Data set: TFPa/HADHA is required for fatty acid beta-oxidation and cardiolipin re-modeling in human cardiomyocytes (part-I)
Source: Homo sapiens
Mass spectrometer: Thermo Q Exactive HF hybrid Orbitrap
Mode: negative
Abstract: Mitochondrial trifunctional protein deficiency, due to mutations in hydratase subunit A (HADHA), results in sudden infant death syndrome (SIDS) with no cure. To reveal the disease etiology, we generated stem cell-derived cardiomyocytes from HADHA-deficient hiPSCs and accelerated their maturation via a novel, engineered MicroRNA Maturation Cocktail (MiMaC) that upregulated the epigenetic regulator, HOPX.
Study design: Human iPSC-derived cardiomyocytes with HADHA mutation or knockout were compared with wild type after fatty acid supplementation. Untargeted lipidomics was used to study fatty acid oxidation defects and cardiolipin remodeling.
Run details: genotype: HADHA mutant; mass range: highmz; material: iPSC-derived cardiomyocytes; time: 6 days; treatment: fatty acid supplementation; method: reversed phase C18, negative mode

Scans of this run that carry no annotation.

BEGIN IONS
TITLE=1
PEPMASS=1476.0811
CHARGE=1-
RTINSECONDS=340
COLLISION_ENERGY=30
304.2302 21
304.2669 19
305.2484 82
331.2641 100
348.7498 10
383.4327 11
724.5266 42
750.5420 44
962.9470 11
END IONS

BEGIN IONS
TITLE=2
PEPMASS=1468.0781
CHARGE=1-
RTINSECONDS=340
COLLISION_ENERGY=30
108.8799 7
140.1235 6
279.2328 34
281.2491 8
283.2632 12
304.2372 31
305.2483 100
436.2785 8
488.8383 8
724.5292 40
742.5466 13
806.7207 7
END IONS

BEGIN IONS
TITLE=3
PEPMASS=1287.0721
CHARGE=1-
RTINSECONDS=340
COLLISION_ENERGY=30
206.0098 6
245.0665 7
304.2354 28
331.2645 100
436.2833 13
590.3860 7
750.5444 58
END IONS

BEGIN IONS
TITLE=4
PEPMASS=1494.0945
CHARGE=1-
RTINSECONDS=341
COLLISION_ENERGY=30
196.0371 4
279.2325 40
283.2633 19
304.2408 21
305.2485 8
312.1825 4
331.2641 100
436.2801 8
712.3345 5
742.5378 21
750.5436 65
END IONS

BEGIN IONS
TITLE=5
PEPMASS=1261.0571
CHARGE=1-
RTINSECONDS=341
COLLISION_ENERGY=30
247.9434 5
285.2730 6
304.2314 12
305.2485 100
336.1137 5
436.2867 8
710.8871 9
724.5262 37
END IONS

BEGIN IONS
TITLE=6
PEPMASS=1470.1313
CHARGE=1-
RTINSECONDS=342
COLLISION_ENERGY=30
165.1105 14
170.8421 13
304.2298 42
305.2496 48
306.2513 18
331.2638 100
388.2712 12
436.2857 16
710.9836 17
750.5422 71
END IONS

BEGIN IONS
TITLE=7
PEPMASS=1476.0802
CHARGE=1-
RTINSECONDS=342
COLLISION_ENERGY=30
93.9612 8
99.9457 8
304.2598 35
305.2480 100
331.2176 7
331.2639 78
385.9862 7
436.2818 27
724.5306 38
750.5499 52
889.6107 7
1025.2284 8
1219.0752 9
END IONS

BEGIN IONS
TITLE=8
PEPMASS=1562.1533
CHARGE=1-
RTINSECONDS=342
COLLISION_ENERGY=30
83.7086 14
101.1162 12
109.3872 12
127.8330 11
138.3737 12
165.7556 13
189.4517 14
298.8940 13
304.2466 67
305.2487 59
331.2626 100
712.9894 23
750.5435 71
1106.1028 13
1142.4542 13
1371.1345 13
END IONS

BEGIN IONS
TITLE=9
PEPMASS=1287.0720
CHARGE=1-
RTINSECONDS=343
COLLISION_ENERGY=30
164.1253 5
304.2314 12
305.2491 69
331.2637 100
341.2848 6
436.2887 6
711.0256 7
750.5440 94
END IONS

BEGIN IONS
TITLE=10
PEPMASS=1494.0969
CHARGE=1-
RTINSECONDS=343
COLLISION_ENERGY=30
255.8709 20
304.2628 69
305.2492 100
331.2656 44
456.1723 21
481.5367 20
554.2352 21
742.5352 30
750.5508 73
994.1277 24
END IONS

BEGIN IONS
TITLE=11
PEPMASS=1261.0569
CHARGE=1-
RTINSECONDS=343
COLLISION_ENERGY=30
140.1598 11
304.2347 51
305.2491 100
384.3402 11
425.5182 12
710.9447 18
724.5263 50
731.2892 13
897.2990 13
END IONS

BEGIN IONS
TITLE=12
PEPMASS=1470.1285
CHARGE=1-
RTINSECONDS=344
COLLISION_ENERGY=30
273.7167 8
304.2592 37
305.2483 100
331.2625 10
438.1952 11
724.5273 13
750.5461 39
END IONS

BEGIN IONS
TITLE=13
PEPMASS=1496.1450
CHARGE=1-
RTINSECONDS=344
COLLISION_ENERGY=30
220.2628 7
272.8869 7
304.2405 41
305.2488 100
331.2640 15
468.0019 7
712.2952 11
750.5470 57
END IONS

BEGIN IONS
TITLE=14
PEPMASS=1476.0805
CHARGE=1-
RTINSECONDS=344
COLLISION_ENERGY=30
99.1152 16
134.9872 14
304.2254 27
304.2655 43
305.2480 100
399.9171 15
710.9943 23
END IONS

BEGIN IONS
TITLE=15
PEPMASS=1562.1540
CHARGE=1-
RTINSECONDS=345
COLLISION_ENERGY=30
71.2825 7
89.9975 7
107.5307 6
170.5693 6
186.5436 7
304.2425 28
305.2489 100
306.2517 14
331.2646 10
423.0054 9
475.5233 7
712.9205 7
720.6409 7
750.5413 27
751.5416 16
END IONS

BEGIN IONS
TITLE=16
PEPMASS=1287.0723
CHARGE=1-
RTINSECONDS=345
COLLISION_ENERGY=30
109.0065 11
215.1890 12
304.2583 44
305.2475 100
313.0297 12
575.2377 12
750.5445 25
779.1977 13
1156.3778 13
1158.4075 12
END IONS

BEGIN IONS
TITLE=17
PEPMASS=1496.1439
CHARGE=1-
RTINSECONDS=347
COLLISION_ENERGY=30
97.0268 5
123.9001 6
304.2551 31
305.2490 100
710.9741 8
750.5454 32
END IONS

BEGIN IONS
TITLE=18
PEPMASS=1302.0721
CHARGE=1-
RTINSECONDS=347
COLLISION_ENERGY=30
73.9332 16
304.2663 36
305.2482 100
383.6713 18
440.7277 18
750.5439 66
END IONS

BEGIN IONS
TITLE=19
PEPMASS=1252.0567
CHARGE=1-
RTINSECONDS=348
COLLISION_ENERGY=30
93.1032 4
122.0741 5
125.0503 4
191.0474 4
196.0368 4
202.9857 4
255.2329 100
281.2485 84
304.2381 21
339.0951 4
361.8890 4
564.2545 5
700.5295 66
710.7990 5
END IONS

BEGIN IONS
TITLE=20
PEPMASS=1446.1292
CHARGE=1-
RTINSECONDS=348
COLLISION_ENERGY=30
255.2328 84
281.2479 100
304.2584 35
599.7402 8
700.5316 53
712.0649 9
795.9244 9
1170.7657 9
END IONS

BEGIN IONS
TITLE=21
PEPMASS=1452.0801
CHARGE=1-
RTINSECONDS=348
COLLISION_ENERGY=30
142.0837 19
155.0737 18
247.8086 26
255.2319 73
281.2495 89
303.2344 21
304.2393 100
305.2473 70
331.2621 24
634.6210 20
750.5470 33
END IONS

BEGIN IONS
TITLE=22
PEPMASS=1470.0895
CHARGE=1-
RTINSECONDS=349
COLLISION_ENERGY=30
87.0187 12
255.2328 62
281.2480 100
283.2651 14
304.2242 22
304.2676 51
305.2487 76
370.3095 13
630.5764 13
700.5322 50
711.8694 22
768.5510 20
END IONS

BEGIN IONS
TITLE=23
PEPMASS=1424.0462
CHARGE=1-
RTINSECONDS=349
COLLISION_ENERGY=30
95.0700 5
255.2324 55
281.2483 100
304.2502 25
700.5280 28
END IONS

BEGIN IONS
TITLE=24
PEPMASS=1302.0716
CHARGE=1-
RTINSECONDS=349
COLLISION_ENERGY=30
152.9396 8
260.2409 9
280.2895 8
303.2322 100
372.2386 9
406.8977 10
464.3198 14
553.5197 10
711.0950 13
750.5406 64
785.4485 10
END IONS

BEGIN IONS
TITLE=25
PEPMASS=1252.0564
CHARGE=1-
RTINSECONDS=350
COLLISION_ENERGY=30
255.2329 41
281.2213 2
281.2485 100
304.2423 8
436.2836 7
700.5294 51
END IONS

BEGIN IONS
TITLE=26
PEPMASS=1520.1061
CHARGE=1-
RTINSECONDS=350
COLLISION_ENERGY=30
94.2494 19
241.2289 19
270.3550 18
283.2644 42
284.0919 19
303.2340 84
304.2470 100
305.2486 81
380.4476 24
549.9274 20
711.0447 24
735.6264 22
769.5634 30
END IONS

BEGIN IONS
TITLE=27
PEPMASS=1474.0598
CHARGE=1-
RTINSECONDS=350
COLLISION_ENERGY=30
99.8773 12
108.8881 13
117.0990 12
172.7939 12
255.2341 18
281.2493 100
303.2339 50
304.2455 77
325.3602 13
473.7641 13
509.0197 13
518.3975 14
525.0085 12
600.5453 14
700.5280 27
750.5520 22
875.8344 17
END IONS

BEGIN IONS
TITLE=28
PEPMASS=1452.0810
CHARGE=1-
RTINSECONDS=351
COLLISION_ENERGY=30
78.9577 10
122.0277 2
140.0105 4
239.1750 2
255.2330 31
259.2419 4
281.2486 99
281.2836 3
303.2330 100
304.2516 13
436.2784 8
446.3038 3
464.3181 15
632.2743 3
700.5295 48
711.7762 3
750.5436 60
END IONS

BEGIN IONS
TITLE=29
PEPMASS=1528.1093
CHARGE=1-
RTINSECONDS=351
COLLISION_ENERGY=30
78.9583 27
158.2146 20
218.4139 19
303.2326 83
304.2538 100
314.0673 21
329.2514 69
711.0770 30
743.4294 26
776.5578 41
END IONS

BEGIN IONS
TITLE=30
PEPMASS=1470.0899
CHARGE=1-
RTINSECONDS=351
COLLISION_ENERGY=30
194.9984 17
281.2492 90
283.2661 27
304.2449 100
305.2487 95
700.5311 76
711.9274 31
768.5593 29
END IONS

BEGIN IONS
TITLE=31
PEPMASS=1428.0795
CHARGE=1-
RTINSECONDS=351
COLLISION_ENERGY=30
140.0120 8
255.2314 19
281.2482 100
304.2517 29
461.2630 7
674.4828 6
700.5333 11
711.0831 11
726.5398 10
END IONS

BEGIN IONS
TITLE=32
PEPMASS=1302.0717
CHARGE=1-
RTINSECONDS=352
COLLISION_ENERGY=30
78.9576 6
140.0112 4
303.2325 100
304.2259 13
304.2671 9
464.3117 8
750.5458 67
1225.9153 4
END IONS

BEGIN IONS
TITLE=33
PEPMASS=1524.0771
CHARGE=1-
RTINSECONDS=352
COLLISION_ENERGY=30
103.1752 13
104.8207 13
146.8854 18
149.9576 13
192.0228 14
229.8965 13
303.2319 100
304.2434 87
711.1154 21
750.5489 20
751.5594 17
913.7945 14
1002.8143 16
1111.5059 17
1193.6542 14
END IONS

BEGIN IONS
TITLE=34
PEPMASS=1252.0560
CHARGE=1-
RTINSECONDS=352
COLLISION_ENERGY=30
255.2341 49
281.2502 100
304.2361 57
447.2538 18
700.5344 86
1089.2303 13
END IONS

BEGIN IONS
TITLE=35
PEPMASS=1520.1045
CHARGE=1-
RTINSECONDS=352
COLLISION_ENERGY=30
73.5858 12
77.8444 12
78.9585 11
109.1285 12
129.8204 12
140.0110 13
216.2468 12
275.6965 15
283.2654 25
303.2335 100
304.2284 26
304.2665 25
305.2487 95
333.2816 26
559.9470 14
583.0614 13
594.0735 14
711.1291 17
750.5478 83
768.5524 65
END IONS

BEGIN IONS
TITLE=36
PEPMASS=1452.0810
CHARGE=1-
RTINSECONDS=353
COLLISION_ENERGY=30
78.9579 4
82.9108 4
109.9039 4
140.0117 5
255.2337 29
259.2418 6
261.0429 4
281.2489 80
303.2335 100
303.7631 4
304.2446 22
464.3139 9
700.5290 46
750.5448 65
END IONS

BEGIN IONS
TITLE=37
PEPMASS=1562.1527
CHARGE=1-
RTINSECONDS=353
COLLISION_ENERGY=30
88.9911 17
113.7952 17
230.6855 16
303.2342 100
304.2491 65
370.9604 16
695.7023 18
711.0569 22
1509.7653 19
END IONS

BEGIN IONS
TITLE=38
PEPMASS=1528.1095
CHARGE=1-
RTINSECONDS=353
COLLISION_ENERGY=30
80.8271 7
97.2518 10
135.4328 8
151.4740 8
192.6221 9
227.2741 9
303.2330 100
304.2555 48
329.2508 62
365.8738 9
446.3015 11
464.3151 18
522.4310 11
712.6456 13
750.5432 46
776.5577 37
END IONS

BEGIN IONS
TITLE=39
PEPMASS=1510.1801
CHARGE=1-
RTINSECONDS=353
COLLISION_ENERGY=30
71.7174 7
76.9812 7
155.9597 10
173.7221 9
174.5758 7
215.5210 8
252.2454 9
280.2719 8
303.2330 100
304.2440 52
511.6017 9
711.1164 10
750.5411 37
751.5448 31
1163.4298 9
END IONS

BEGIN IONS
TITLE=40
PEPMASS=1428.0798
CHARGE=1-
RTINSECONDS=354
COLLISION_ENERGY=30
100.9971 8
114.9256 9
281.2496 100
304.2342 42
304.2695 11
517.5746 11
687.7645 10
700.5193 15
726.5428 11
842.3777 12
940.8254 12
1297.1042 12
END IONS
